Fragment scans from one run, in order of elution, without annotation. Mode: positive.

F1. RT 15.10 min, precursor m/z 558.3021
104.1070 184
107.9667 83
263.0590 95
300.0764 93
337.1575 162
350.1639 74
358.1625 108
418.1835 999
418.6853 457
419.1863 149
430.1829 285
430.6848 156
431.1909 448
431.6925 182
476.2676 73
477.2761 125
477.7782 82
499.2770 197

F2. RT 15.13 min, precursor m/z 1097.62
107.9674 7
311.2575 25
312.2603 6
573.4816 7
574.4913 10
575.4924 7
773.5066 16
817.3788 9
819.3947 148
820.3989 41
843.3942 49
844.3984 17
935.5644 9
1097.6184 999

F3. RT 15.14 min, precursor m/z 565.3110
95.0856 51
107.9670 54
109.1012 46
270.0668 118
307.0854 59
311.2568 118
312.2605 55
313.2719 48
365.1709 77
425.1912 999
425.6929 506
426.1931 178
437.1914 358
437.6930 182
438.1982 425
438.7009 200
439.2006 45
563.5015 135

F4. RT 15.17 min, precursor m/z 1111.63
311.2587 16
312.2621 12
337.2744 15
338.2768 12
573.4893 7
773.5143 17
833.4092 136
834.4142 49
857.4104 55
858.4193 13
859.4247 15
1111.6339 999

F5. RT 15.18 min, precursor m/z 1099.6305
819.3945 135
820.3975 62
821.4039 19
843.3922 15
844.4048 14
845.4069 43
846.4114 16
1097.6185 332
1099.6323 999

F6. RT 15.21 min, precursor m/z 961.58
92.0392 63
107.9669 28
156.9607 22
198.9330 23
198.9750 41
279.7781 26
391.1267 26
420.3039 28
681.3392 55
683.3563 136
684.3685 44
799.5366 35
961.5818 999

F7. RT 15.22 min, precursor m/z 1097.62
311.2565 29
312.2619 16
337.2736 14
338.2757 18
574.4916 19
817.3823 8
819.3951 156
820.3964 44
843.3924 34
844.4056 14
845.4106 14
935.5687 16
936.5764 6
1097.6195 999

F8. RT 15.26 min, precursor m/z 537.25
86.0965 42
104.1070 621
105.1103 56
107.9669 82
184.0726 999
185.0763 58
299.0607 113
453.1861 89
518.3572 72
537.2493 663

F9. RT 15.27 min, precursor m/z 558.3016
104.1070 215
107.9667 112
263.0587 87
337.1570 216
350.1651 83
358.1627 124
418.1833 999
418.6851 428
419.1849 137
430.1832 273
430.6842 170
431.1907 557
431.6929 203
432.1938 98
476.2684 98
477.2771 165
499.2761 263
500.2811 82

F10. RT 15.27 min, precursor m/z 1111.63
92.0465 14
311.2566 21
312.2606 16
337.2716 13
573.4861 6
574.4880 16
773.5149 17
831.3949 11
833.4103 142
834.4137 34
857.4088 52
858.4137 17
859.4245 12
1109.6061 6
1111.6340 999

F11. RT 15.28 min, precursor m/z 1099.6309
819.3953 145
820.3989 65
843.3890 24
844.3995 14
845.4136 40
846.4155 19
937.5830 20
1097.6195 314
1099.6324 999

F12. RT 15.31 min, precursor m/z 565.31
95.0857 73
107.9668 67
270.0664 160
307.0845 61
311.2568 143
312.2601 57
313.2719 62
365.1714 66
395.1810 46
425.1913 999
425.6929 487
426.1941 174
437.1915 347
437.6933 189
438.1982 430
438.7002 205
439.2006 71
563.5004 170

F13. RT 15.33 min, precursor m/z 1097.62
92.0398 13
163.0591 7
311.2553 31
312.2605 23
337.2717 20
338.2755 7
573.4838 7
574.4942 18
773.5131 6
792.9769 5
817.3780 7
819.3954 124
820.3970 40
843.3940 45
844.4016 14
845.4099 22
935.5696 8
1097.6187 999

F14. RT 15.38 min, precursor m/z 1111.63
311.2572 21
312.2605 11
337.2730 15
574.4908 15
773.5162 13
833.4095 141
834.4146 50
857.4092 52
858.4183 19
859.4273 13
1109.6167 10
1111.6343 999

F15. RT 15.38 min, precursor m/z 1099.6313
819.3946 144
820.3981 67
843.4030 21
844.4042 16
845.4138 44
846.4153 16
937.5811 16
1097.6200 330
1099.6326 999

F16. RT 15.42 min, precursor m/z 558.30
104.1071 257
107.9666 86
263.0586 79
300.0772 71
337.1577 195
337.6592 75
350.1647 84
358.1628 119
418.1833 999
418.6852 372
419.1865 135
430.1832 327
430.6859 150
431.1908 478
431.6934 192
476.2705 85
477.2741 149
499.2778 232

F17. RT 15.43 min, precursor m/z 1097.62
85.0287 8
311.2561 27
312.2608 21
337.2732 15
338.2773 13
573.4857 5
574.4892 22
773.5229 14
817.3777 6
819.3938 119
820.3957 35
843.3950 42
844.3927 17
845.4119 15
935.5646 13
1097.6187 999

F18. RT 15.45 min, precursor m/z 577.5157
57.0704 482
69.0704 462
71.0860 515
73.0289 923
81.0702 579
83.0857 676
85.1013 330
89.0598 260
95.0858 948
97.1013 553
107.9666 999
109.1012 775
111.1168 323
121.1013 217
123.1167 309
135.1159 302
325.2709 317
577.5143 798

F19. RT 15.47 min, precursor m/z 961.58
67.9041 18
79.9683 17
92.0472 43
254.8294 22
283.0149 23
428.9118 24
604.4120 23
643.2491 23
681.3431 110
683.3599 117
684.3588 23
702.6365 92
793.4940 43
799.5350 26
881.5978 26
961.5810 999

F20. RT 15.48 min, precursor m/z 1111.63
311.2570 22
312.2603 11
337.2725 18
523.1598 6
574.4920 13
773.5167 15
831.3941 10
833.4093 144
834.4099 54
857.4076 46
858.4171 14
859.4258 12
1111.6333 999

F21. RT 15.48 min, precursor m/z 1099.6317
819.3942 139
820.3992 65
821.3991 14
843.3889 26
845.4103 43
846.4117 15
1097.6179 333
1099.6323 999

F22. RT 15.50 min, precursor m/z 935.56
67.0949 29
96.9923 27
107.9669 112
362.6868 27
458.4387 30
509.8512 41
655.3275 52
657.3344 121
681.3389 56
818.5330 28
856.0245 39
933.5531 366
935.5649 999

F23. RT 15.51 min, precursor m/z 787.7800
107.9668 415
184.0724 114
192.9432 169
195.0022 999
196.0060 86
277.9204 385
362.8987 206
437.1906 45
592.5326 92
617.5472 243

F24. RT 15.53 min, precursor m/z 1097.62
92.0388 9
127.0388 7
145.0491 8
311.2564 34
312.2611 22
337.2725 19
338.2757 16
573.4861 6
574.4878 24
773.5140 15
819.3931 124
820.3943 29
843.3933 40
844.3997 18
845.4180 19
935.5634 19
936.5733 6
1097.6180 999

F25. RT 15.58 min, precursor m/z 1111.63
311.2572 16
312.2606 13
574.4895 11
773.5156 15
833.4095 153
834.4135 49
857.4098 58
858.4160 17
859.4281 14
1111.6338 999

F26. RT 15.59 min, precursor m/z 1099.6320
819.3951 162
820.3980 63
821.4012 14
843.3956 16
844.4030 14
845.4103 41
937.5839 15
1097.6182 318
1099.6327 999

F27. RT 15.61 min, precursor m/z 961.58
332.2093 20
681.3456 89
682.3468 22
683.2554 20
683.3534 149
702.6334 110
793.4898 76
823.6794 24
887.5546 19
961.5815 999

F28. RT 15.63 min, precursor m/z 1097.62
311.2560 29
312.2612 17
337.2716 22
338.2765 14
509.1449 6
573.4883 14
574.4913 19
575.4966 12
773.5172 12
817.3751 7
819.3938 136
820.3986 40
843.3939 47
844.4071 23
845.4105 13
935.5663 19
936.5601 7
1097.6185 999

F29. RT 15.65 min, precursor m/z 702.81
107.9667 999
192.9434 394
277.9208 722
362.8969 359
508.4691 132
509.4735 87
563.5008 340

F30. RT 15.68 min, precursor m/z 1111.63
311.2569 25
312.2604 14
337.2709 19
574.4918 15
773.5128 13
774.5227 11
831.3929 17
833.4099 145
834.4143 46
857.4090 50
858.4067 20
859.4233 6
1111.6343 999

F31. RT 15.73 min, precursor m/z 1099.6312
819.3944 155
820.3969 70
843.3931 19
844.3984 13
845.4049 41
846.4075 17
937.5816 15
1097.6189 316
1099.6327 999

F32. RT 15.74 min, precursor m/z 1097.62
163.0599 6
311.2568 28
312.2602 21
337.2737 17
338.2749 22
339.2781 5
573.4872 6
574.4935 23
773.5142 6
817.3799 12
819.3937 128
820.4005 32
843.3922 49
844.3998 12
845.4056 11
935.5749 24
1097.6182 999

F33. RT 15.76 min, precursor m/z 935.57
87.9621 20
107.9671 40
245.9394 25
339.1520 54
373.8359 25
424.1302 132
424.8689 41
534.3109 28
637.9218 25
655.3251 125
657.3423 155
681.3442 46
933.5536 269
935.5642 999

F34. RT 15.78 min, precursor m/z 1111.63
311.2560 24
312.2595 15
337.2717 14
338.2773 13
523.1641 10
573.4902 11
574.4889 14
575.4917 8
773.5168 18
774.5178 7
831.3949 9
833.4103 140
834.4146 49
857.4083 50
858.4124 21
859.4297 10
1111.6337 999

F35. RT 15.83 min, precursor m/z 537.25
104.1070 699
105.1104 45
107.9668 102
184.0727 999
185.0758 79
299.0602 99
518.3595 88
537.2488 758

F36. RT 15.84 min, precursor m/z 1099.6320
819.3940 143
820.3997 65
821.4080 13
843.3972 16
844.4044 13
845.4089 41
846.4139 15
1097.6194 290
1099.6328 999

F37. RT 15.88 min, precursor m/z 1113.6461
523.1625 14
775.5303 15
833.4095 151
834.4130 81
857.4142 27
858.4154 15
859.4258 47
860.4237 21
1111.6348 341
1113.6475 999

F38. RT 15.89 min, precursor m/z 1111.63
311.2571 20
312.2604 17
337.2715 21
338.2776 9
573.4906 9
574.4866 17
773.5085 16
833.4094 143
834.4120 47
857.4089 50
858.4140 19
859.4273 14
1111.6337 999

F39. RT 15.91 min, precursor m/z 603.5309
67.0547 343
69.0704 293
81.0703 634
83.0858 490
85.1014 183
95.0858 805
97.1013 484
107.9671 372
109.1011 517
111.1165 239
121.1012 236
123.1166 191
135.1165 281
149.1318 98
163.1470 100
265.2512 453
601.4539 100
603.5328 999

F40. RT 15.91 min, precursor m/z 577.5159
57.0704 438
67.0547 247
69.0703 354
71.0861 436
73.0288 510
81.0702 615
83.0858 639
85.1015 328
95.0857 877
97.1013 999
107.9667 346
109.1012 549
111.1166 542
123.1165 297
125.1322 244
135.1166 187
137.1319 230
577.5167 685

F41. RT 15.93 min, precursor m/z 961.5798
92.0455 54
178.1225 13
198.9740 29
264.1822 15
283.0181 21
442.7063 15
501.7900 17
681.3446 91
682.3483 28
683.3643 137
683.4818 15
684.3639 29
702.6333 76
750.7023 20
793.4928 66
799.5233 21
961.5807 999

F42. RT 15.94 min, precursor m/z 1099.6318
819.3942 140
820.3967 64
843.3984 13
845.4074 42
846.4153 15
937.5803 15
1097.6180 305
1099.6323 999

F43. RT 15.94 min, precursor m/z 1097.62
85.0287 6
92.0388 8
145.0493 11
311.2561 37
312.2621 15
337.2733 20
338.2751 14
509.1455 6
573.4866 11
574.4872 22
773.5146 11
819.3943 133
820.3965 38
843.3937 37
844.3998 15
845.4090 16
935.5627 20
1097.6179 999

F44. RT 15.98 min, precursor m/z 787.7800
95.0855 48
107.9668 335
184.0726 94
192.9436 149
195.0021 999
196.0060 75
197.0067 55
277.9206 347
289.2136 85
307.2251 69
362.8976 225
592.5341 68
617.5494 195

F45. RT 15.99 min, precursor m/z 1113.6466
833.4106 173
834.4142 76
835.4160 18
857.4119 24
858.4163 18
859.4233 45
1111.6343 345
1113.6473 999

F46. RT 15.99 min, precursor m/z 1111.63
145.0495 8
311.2565 27
312.2600 18
337.2707 19
338.2765 13
523.1638 9
573.4882 12
574.4897 15
773.5144 14
831.3962 9
833.4102 148
834.4107 48
857.4091 47
858.4131 17
859.4211 15
1109.6084 7
1111.6342 999

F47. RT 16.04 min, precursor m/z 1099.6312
775.5308 12
819.3931 138
820.3981 60
821.4032 16
843.3972 18
845.4113 43
846.4088 17
937.5784 14
1097.6180 300
1099.6320 999

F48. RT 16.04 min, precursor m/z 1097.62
85.0287 10
311.2570 38
312.2596 18
337.2729 14
338.2770 16
573.4860 11
574.4866 21
575.4942 10
773.5123 17
817.3800 9
819.3942 127
820.3987 39
843.3963 48
844.3997 18
845.4112 10
935.5682 17
936.5654 13
1097.6179 999

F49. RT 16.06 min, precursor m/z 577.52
57.0705 250
67.0548 123
69.0704 253
71.0497 160
71.0861 247
81.0702 411
83.0859 610
85.1015 185
95.0857 533
97.1013 999
109.1012 397
111.1168 646
123.1167 344
125.1323 313
137.1321 234
361.3817 161
379.3919 460
380.3953 140

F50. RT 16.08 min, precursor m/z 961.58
67.9055 15
77.8851 19
92.0397 52
107.9667 20
138.9904 14
183.0102 22
198.9727 21
220.0889 15
681.3398 142
682.3487 24
683.3571 126
684.3672 32
702.6339 96
793.4909 75
961.5814 999

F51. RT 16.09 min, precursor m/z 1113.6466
833.4096 168
834.4110 82
835.4183 14
857.4053 20
858.4138 18
859.4267 44
1111.6338 348
1113.6471 999

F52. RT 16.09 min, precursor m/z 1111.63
92.0385 8
311.2569 27
312.2598 16
337.2721 13
338.2776 12
523.1619 6
573.4868 21
574.4897 16
773.5148 17
774.5244 6
833.4098 148
834.4164 56
857.4106 46
858.4185 21
859.4242 14
1111.6340 999

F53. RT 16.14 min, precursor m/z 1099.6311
775.5242 14
819.3942 137
820.3966 62
843.3887 15
844.3981 14
845.4076 36
846.4089 20
937.5803 17
1097.6177 308
1099.6321 999

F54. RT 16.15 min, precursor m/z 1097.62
92.0391 9
145.0481 7
163.0595 10
311.2570 35
312.2594 21
337.2717 24
338.2758 12
573.4858 10
574.4910 21
773.5150 11
819.3946 146
820.3953 49
843.3967 36
844.3986 16
845.4134 10
935.5619 19
936.5779 12
1097.6178 999

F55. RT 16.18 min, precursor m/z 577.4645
57.0705 234
69.0703 240
71.0496 146
71.0860 217
81.0701 413
83.0858 558
85.1014 161
95.0857 467
97.1013 999
109.1011 390
111.1167 644
123.1165 304
125.1321 320
137.1319 213
151.1474 116
361.3811 169
379.3914 450
380.3947 132

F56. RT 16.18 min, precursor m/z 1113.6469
775.5320 13
833.4095 168
834.4152 77
835.4231 17
857.4083 26
858.4177 17
859.4203 45
860.4276 18
1111.6353 327
1113.6472 999

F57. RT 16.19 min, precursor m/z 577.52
57.0705 200
69.0703 241
71.0496 162
71.0860 246
81.0702 380
83.0858 576
85.1014 160
95.0857 480
97.1013 999
109.1011 402
111.1167 661
123.1165 314
125.1322 328
137.1320 220
139.1476 120
361.3810 169
379.3915 464
380.3948 122

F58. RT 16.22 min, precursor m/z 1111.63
97.0286 8
311.2561 28
312.2601 21
337.2718 19
338.2767 14
362.8981 7
523.1612 8
573.4869 10
574.4901 21
773.5141 16
831.3894 7
833.4107 147
834.4132 44
857.4078 44
858.4140 15
859.4274 13
1109.6240 8
1111.6338 999

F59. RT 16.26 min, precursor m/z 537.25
104.1070 621
107.9668 56
184.0726 999
185.0762 66
299.0591 70
518.3604 69
537.2451 839

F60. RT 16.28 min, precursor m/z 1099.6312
775.5311 13
819.3954 142
820.3979 77
843.3900 13
844.4023 12
845.4026 34
846.4131 14
1097.6179 292
1099.6323 999

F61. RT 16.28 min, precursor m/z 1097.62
145.0496 12
163.0591 16
311.2567 35
312.2597 24
337.2723 22
338.2752 19
573.4901 14
574.4885 24
575.4937 13
773.5156 14
817.3837 12
819.3946 145
820.3980 41
843.3959 44
844.4003 14
845.4096 17
935.5623 15
1097.6183 999

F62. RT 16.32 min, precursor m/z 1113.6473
833.4106 156
834.4139 69
835.4163 13
857.4050 23
858.4165 15
859.4243 47
860.4299 15
1111.6333 318
1113.6481 999

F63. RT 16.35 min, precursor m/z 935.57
83.0759 13
171.0964 16
311.2568 16
412.6641 14
435.4270 15
457.6585 17
599.4460 78
655.3278 101
656.3332 19
657.3411 143
681.3428 70
793.4924 25
933.5494 207
935.5646 999

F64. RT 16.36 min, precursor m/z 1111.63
145.0488 9
311.2565 34
312.2601 17
337.2725 19
338.2758 17
523.1622 8
573.4866 16
574.4878 28
575.4939 9
773.5136 14
831.3950 10
833.4099 166
834.4135 50
857.4089 45
858.4133 19
859.4213 13
1111.6338 999

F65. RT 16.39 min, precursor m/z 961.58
68.0316 12
124.9506 14
198.9741 56
283.0182 21
351.8422 17
681.3407 135
682.3517 59
683.3564 123
684.3680 19
702.6354 69
793.4958 88
799.5223 21
961.5820 999

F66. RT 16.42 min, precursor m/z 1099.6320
775.5309 12
819.3943 139
820.3964 72
821.4019 12
843.3964 18
844.3995 13
845.4076 44
937.5759 15
1097.6176 266
1099.6320 999

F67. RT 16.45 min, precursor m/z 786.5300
107.9667 158
192.9439 62
195.0021 999
196.0049 47
277.9207 142
289.2156 63
307.2256 65
362.8978 94
591.5311 93
613.4922 45
631.4910 49

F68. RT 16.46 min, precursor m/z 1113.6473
92.0395 14
833.4101 150
834.4134 74
835.4179 13
857.4095 18
859.4214 47
860.4296 17
1111.6346 292
1113.6476 999

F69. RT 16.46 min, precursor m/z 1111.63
311.2565 36
312.2603 21
337.2719 21
338.2769 17
523.1627 7
573.4870 11
574.4871 26
575.4930 9
773.5108 20
774.5159 6
831.3893 10
833.4102 160
834.4142 43
857.4097 49
858.4161 20
859.4315 16
1109.6201 7
1111.6339 999

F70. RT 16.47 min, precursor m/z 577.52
57.0705 238
67.0547 127
69.0704 295
71.0496 185
71.0860 240
81.0702 421
83.0858 579
85.1014 189
95.0857 534
97.1013 999
109.1011 406
111.1167 654
123.1166 336
125.1322 331
137.1320 220
361.3812 171
379.3917 443
380.3957 128

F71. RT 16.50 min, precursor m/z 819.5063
107.9667 47
198.9734 999
216.9842 76
599.4443 46
677.3668 120
819.5052 581

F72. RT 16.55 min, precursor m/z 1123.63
171.8082 11
252.2254 10
318.7787 12
362.8997 26
385.1728 11
414.2418 15
450.2090 11
544.8710 14
677.3804 13
843.3932 85
844.3994 44
845.4051 154
846.4171 47
907.3404 13
961.5821 15
1121.6100 58
1123.6329 999

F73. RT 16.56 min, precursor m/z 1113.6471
775.5264 13
833.4103 157
834.4112 71
835.4136 19
857.4089 23
858.4208 15
859.4256 51
860.4291 19
1111.6345 313
1113.6475 999

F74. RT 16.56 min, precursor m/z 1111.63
97.0286 8
145.0489 9
311.2563 38
312.2601 19
337.2713 27
338.2755 14
523.1618 7
573.4844 14
574.4896 29
575.4910 8
773.5108 14
831.3945 11
833.4097 160
834.4120 53
857.4076 43
858.4166 21
859.4247 17
1111.6337 999

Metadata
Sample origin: Nostoc punctiforme
MS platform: Q Exactive
Preparation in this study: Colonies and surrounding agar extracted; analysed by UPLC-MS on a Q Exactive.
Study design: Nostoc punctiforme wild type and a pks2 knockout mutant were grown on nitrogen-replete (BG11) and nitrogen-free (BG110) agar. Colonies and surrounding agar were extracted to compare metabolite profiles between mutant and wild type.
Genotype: wild type
Strain: ATCC 29133 (PCC 73102)
Extract: agar surrounding colonies
Project: Nostoc punctiforme ATCC 29133
Accession: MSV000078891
